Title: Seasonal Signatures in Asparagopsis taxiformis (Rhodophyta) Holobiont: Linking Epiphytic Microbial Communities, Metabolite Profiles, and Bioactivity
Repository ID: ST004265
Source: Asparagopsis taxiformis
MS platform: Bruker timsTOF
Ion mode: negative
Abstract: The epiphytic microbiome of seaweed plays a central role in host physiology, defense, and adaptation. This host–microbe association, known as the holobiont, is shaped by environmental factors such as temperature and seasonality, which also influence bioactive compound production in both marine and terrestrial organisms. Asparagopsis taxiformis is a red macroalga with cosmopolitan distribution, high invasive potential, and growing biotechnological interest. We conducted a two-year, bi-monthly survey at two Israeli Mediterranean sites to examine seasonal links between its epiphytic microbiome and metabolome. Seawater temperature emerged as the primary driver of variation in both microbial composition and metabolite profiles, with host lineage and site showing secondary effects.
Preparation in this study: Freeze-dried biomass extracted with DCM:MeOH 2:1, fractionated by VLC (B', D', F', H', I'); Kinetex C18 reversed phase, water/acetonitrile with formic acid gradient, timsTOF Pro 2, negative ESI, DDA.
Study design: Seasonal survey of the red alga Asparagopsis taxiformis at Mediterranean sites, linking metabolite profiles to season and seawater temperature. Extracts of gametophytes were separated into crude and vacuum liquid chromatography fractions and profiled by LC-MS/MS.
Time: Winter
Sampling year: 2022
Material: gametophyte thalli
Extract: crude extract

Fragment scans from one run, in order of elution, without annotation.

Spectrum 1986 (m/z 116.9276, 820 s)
100.926[60]
116.929[100]

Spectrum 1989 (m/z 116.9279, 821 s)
100.926[26]
116.929[100]

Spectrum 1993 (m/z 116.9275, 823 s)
100.926[24]
100.935[7]
116.928[100]

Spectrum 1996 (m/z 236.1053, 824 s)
177.095[100]

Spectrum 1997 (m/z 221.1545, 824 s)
221.150[100]
221.157[97]

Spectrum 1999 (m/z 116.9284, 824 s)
100.926[42]
116.928[100]

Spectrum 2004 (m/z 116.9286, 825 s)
100.926[46]
116.928[100]

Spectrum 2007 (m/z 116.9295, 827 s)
100.926[76]
116.929[100]

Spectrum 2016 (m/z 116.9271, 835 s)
100.927[35]
116.929[100]

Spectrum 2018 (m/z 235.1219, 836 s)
116.927[100]
177.088[93]

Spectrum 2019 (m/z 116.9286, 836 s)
100.926[30]
116.929[100]

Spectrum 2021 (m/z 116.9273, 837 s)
100.927[34]
116.929[100]
